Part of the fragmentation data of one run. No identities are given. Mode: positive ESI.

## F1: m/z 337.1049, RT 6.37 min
{"moz": [131.0021,149.0115,151.0053,167.0220,169.0186,197.0126,227.0558,337.1052], "abundance": [11,15,10,4,9,5,4,100]}

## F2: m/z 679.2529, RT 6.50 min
{"moz": [337.1049,338.1082,365.1361,366.1386,367.1421], "abundance": [54,12,100,27,5]}

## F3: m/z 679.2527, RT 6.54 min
{"moz": [337.1043,338.1080,365.0573,365.1356,366.1382], "abundance": [53,13,4,100,19]}

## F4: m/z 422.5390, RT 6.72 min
{"moz": [98.9758,112.9916,131.0012,149.0124,153.0014,167.0234,180.9884,393.9741,415.9756,416.9645], "abundance": [13,11,72,100,9,36,11,10,12,9]}

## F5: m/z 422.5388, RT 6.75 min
{"moz": [112.9914,131.0023,149.0114,167.0198,248.9137,331.9560], "abundance": [15,100,78,30,9,18]}

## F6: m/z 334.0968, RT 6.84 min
{"moz": [105.0339,149.0131,149.0594,150.0642], "abundance": [30,5,100,13]}

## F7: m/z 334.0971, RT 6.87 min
{"moz": [105.0339,131.0041,149.0113,149.0596,150.0641,167.0216,215.0244], "abundance": [30,7,4,100,15,3,4]}

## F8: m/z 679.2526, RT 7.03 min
{"moz": [337.1049,338.1042,365.1359,366.1392,367.1443], "abundance": [49,9,100,25,3]}

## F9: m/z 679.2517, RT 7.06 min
{"moz": [337.1041,338.1081,365.1356,366.1387], "abundance": [57,10,100,22]}

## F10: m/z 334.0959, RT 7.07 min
{"moz": [105.0337,106.0369,131.0020,149.0079,149.0596,150.0635,151.0071], "abundance": [39,4,4,3,100,12,4]}

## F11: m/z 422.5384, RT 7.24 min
{"moz": [131.0019,149.0133,152.9988,167.0219,180.9928], "abundance": [44,100,12,49,18]}

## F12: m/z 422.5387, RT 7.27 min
{"moz": [98.9729,112.9919,118.9985,131.0016,149.0121,167.0229,180.9889,319.0005,365.1374,393.9667,413.9899], "abundance": [14,12,11,100,99,30,13,11,14,15,14]}

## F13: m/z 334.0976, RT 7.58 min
{"moz": [105.0335,149.0116,149.0589,150.0645], "abundance": [32,5,100,11]}

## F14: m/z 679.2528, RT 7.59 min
{"moz": [133.0870,337.1053,338.1075,365.1358,366.1388,367.1429], "abundance": [3,61,9,100,25,4]}

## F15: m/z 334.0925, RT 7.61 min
{"moz": [105.0337,149.0112,149.0595,150.0617,169.0168,215.0237,240.2713,332.3319], "abundance": [20,6,100,11,4,8,4,4]}

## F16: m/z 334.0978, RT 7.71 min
{"moz": [91.0551,105.0341,131.0016,149.0105,149.0591,150.0649,160.9869,197.0108,240.2625], "abundance": [6,21,6,5,100,11,4,5,5]}

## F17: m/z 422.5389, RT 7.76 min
{"moz": [131.0019,149.0136,166.9837,167.0219], "abundance": [81,100,14,32]}

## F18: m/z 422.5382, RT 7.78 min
{"moz": [112.9936,131.0026,149.0134,167.0222,180.9908,393.9632], "abundance": [17,78,100,36,17,17]}

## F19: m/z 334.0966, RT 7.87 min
{"moz": [105.0331,106.0393,149.0150,149.0598,150.0637,197.0133,215.0143], "abundance": [24,3,4,100,10,4,3]}

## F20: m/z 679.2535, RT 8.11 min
{"moz": [337.1063,338.1093,365.1358,366.1414,367.1417], "abundance": [47,8,100,24,3]}

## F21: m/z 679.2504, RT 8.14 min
{"moz": [337.1050,338.1052,339.1095,365.0544,365.1351,366.1388], "abundance": [61,12,3,3,100,20]}

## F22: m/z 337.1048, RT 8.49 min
{"moz": [224.1275,337.1044], "abundance": [12,100]}

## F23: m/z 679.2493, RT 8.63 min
{"moz": [337.1043,338.1074,365.1356,366.1378,367.1459], "abundance": [57,12,100,21,4]}

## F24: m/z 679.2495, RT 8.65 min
{"moz": [337.1048,338.1071,365.1364,366.1398,367.1435], "abundance": [47,9,100,25,4]}

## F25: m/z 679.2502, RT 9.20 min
{"moz": [337.1041,338.1093,365.1357,366.1399], "abundance": [55,11,100,26]}

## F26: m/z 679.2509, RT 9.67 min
{"moz": [337.1055,338.1098,365.1363,366.1388,367.1425], "abundance": [48,11,100,25,5]}

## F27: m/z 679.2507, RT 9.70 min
{"moz": [337.1047,338.1056,365.1359,366.1398], "abundance": [44,12,100,22]}

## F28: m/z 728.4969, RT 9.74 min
{"moz": [337.1044,338.1098,365.1389,413.2637,728.4935], "abundance": [100,20,4,4,44]}

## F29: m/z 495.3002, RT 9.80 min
{"moz": [337.1034,495.2993], "abundance": [4,100]}

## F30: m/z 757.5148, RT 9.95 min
{"moz": [184.0748,337.1048,365.1400,755.4501,757.5177], "abundance": [7,21,5,6,100]}

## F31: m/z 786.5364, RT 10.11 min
{"moz": [184.0763,337.1048,365.1372,389.2532,447.2891,786.5392], "abundance": [8,14,7,3,4,100]}

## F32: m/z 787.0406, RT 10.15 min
{"moz": [184.0742,284.8127,337.1072,365.1354,389.2516,505.3335,785.5339,787.0397], "abundance": [12,4,13,12,4,4,15,100]}

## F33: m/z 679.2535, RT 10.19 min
{"moz": [337.1055,338.1086,365.1364,366.1402], "abundance": [45,7,100,25]}

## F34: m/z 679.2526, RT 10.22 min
{"moz": [337.1056,338.1087,365.1358,366.1383,367.1414], "abundance": [46,9,100,20,3]}

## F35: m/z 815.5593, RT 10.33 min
{"moz": [184.0758,337.1052,365.1083,389.2496,505.3327,679.4757,815.5582], "abundance": [7,27,4,6,5,4,100]}

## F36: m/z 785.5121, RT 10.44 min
{"moz": [184.0738,229.1425,284.8081,337.1060,417.2536,762.5184,763.0098,785.5131], "abundance": [6,5,4,16,6,9,5,100]}

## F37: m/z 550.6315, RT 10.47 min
{"moz": [337.1046,550.6262], "abundance": [12,100]}

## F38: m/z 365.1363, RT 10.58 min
{"moz": [203.0524,243.0983,365.1355], "abundance": [11,5,100]}

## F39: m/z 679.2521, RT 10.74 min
{"moz": [337.1053,338.1103,365.1356,366.1406], "abundance": [47,8,100,24]}

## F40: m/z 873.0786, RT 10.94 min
{"moz": [87.0444,190.8994,284.8114,337.1013,533.3168,534.3431,765.4964,870.0999,870.6063,873.0776], "abundance": [7,5,4,9,4,3,4,4,3,100]}

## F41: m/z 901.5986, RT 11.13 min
{"moz": [87.0455,337.0748,337.1046,338.1052,365.1397,417.2462,475.2918,591.3842,649.4044,881.5904,899.1174,899.6171,901.5970], "abundance": [6,3,9,4,3,4,5,4,5,4,4,3,100]}

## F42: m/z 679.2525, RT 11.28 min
{"moz": [337.1053,338.1096,365.1364,366.1403,367.1438], "abundance": [46,9,100,22,3]}

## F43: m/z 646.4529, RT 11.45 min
{"moz": [337.1049,338.1089], "abundance": [100,4]}

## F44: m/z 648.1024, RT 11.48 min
{"moz": [337.1049,338.1080,648.1034], "abundance": [100,12,20]}

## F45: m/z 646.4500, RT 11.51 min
{"moz": [337.1052,338.1070], "abundance": [100,3]}

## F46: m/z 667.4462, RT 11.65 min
{"moz": [158.9656,337.1006,351.2230,365.1372,651.4372,667.4479], "abundance": [9,9,4,7,5,100]}

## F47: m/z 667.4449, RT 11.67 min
{"moz": [337.1088,394.2440,409.2686,452.2794,475.2887,533.3243,651.4393,651.7642,652.4117,667.4480], "abundance": [5,3,7,4,5,3,5,5,4,100]}

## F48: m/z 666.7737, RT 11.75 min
{"moz": [337.1067,365.1364,409.2644,423.2676,438.2855,651.4336,666.7717], "abundance": [10,8,6,6,6,6,100]}

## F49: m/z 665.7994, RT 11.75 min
{"moz": [157.1045,158.9651,337.1083,409.2580,447.2978,651.7747,663.4604], "abundance": [73,100,85,60,65,65,60]}

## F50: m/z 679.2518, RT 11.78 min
{"moz": [337.1050,338.1064,365.1360,366.1385,367.1393], "abundance": [48,9,100,18,3]}

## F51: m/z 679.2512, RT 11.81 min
{"moz": [337.1043,338.1073,365.1359,366.1393,495.2646,551.3286,552.3283,607.3922,608.3937,663.4504,664.4568], "abundance": [48,10,100,19,9,12,4,11,3,8,3]}

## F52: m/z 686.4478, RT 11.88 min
{"moz": [337.1029,452.7921,475.2895,476.2910,481.3089,649.4119,670.7909,686.4503], "abundance": [7,4,4,4,6,5,6,100]}

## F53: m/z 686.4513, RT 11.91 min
{"moz": [481.3126,539.8552,591.3690,649.4167,670.7870,671.1169,671.7858,683.4316,684.4306,686.4513], "abundance": [5,3,5,3,8,6,4,4,4,100]}

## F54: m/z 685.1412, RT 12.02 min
{"moz": [337.0972,365.1369,366.1353,380.2496,452.2823,671.1195], "abundance": [79,64,100,52,50,69]}

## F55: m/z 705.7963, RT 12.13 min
{"moz": [226.9506,337.1051,365.0844,365.1357,366.1389,690.4713,705.7996], "abundance": [4,10,3,100,21,5,46]}

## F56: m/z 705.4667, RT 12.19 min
{"moz": [158.9650,337.1040,365.1358,366.1320,481.3152,690.1264,690.7925,705.4614], "abundance": [3,7,100,15,4,3,3,42]}

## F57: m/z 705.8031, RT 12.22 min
{"moz": [337.1102,365.1359,366.1404,690.1351,690.4627,705.8004], "abundance": [9,100,22,3,7,47]}

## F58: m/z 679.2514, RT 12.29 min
{"moz": [337.1048,338.1083,365.1366,366.1392], "abundance": [50,10,100,24]}

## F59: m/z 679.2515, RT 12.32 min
{"moz": [337.1045,338.1068,365.1361,366.1404], "abundance": [50,11,100,22]}

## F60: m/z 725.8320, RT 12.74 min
{"moz": [337.1139,685.4376,686.4407,725.8304], "abundance": [7,8,8,100]}

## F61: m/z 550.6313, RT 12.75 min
{"moz": [550.6310], "abundance": [100]}

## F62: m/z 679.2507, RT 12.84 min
{"moz": [337.1050,338.1075,365.1362,366.1393,367.1457], "abundance": [52,13,100,27,3]}

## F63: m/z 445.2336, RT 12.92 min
{"moz": [90.9781,179.0732,259.0348,315.0990,337.1068,338.1024,389.1786,443.3345,445.2357], "abundance": [6,6,7,8,6,5,7,100,29]}

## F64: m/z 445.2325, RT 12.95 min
{"moz": [179.0652,259.0366,333.1104,337.1041,343.1601,389.1684,443.2674,443.3341,445.2382], "abundance": [8,8,7,7,7,5,5,100,24]}

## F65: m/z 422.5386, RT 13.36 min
{"moz": [58.9642,98.9767,118.9835,131.0027,149.0117,151.0090,152.9957,167.0237,289.9521,292.9124,413.9838], "abundance": [11,10,11,100,96,10,11,24,15,10,13]}

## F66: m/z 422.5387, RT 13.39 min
{"moz": [112.9914,116.9843,131.0005,149.0125,167.0225,180.9903,331.9529,393.9697,415.9745], "abundance": [15,10,88,100,30,13,11,11,23]}

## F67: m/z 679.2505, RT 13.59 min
{"moz": [337.1050,338.1102,365.1358,366.1399,622.0283], "abundance": [52,11,100,18,12]}

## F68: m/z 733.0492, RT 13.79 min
{"moz": [115.0368,130.9988,149.0119,167.0228,377.0159,386.0235,602.0153,622.0262,623.0250,644.0117,645.0182], "abundance": [8,22,19,18,46,10,10,100,11,81,10]}

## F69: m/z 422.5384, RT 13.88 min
{"moz": [131.0018,149.0120,167.0233,180.9897,198.9995,393.9734], "abundance": [83,100,21,25,17,15]}

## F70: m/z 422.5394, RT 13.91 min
{"moz": [112.9901,131.0027,134.9816,149.0139,167.0234,180.9865], "abundance": [22,100,22,72,19,22]}

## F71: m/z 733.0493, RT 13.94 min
{"moz": [115.0382,131.0046,149.0116,167.0234,377.0204,386.0216,602.0178,622.0297,623.0330,644.0155,645.0157,698.0002], "abundance": [14,22,19,23,36,10,7,100,10,61,8,8]}

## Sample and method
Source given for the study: food metagenome
Acquired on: maXis
Material: beverage
Extract: ethanol-water
Method: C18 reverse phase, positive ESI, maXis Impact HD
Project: GFOP - Food - Plate1-26;28
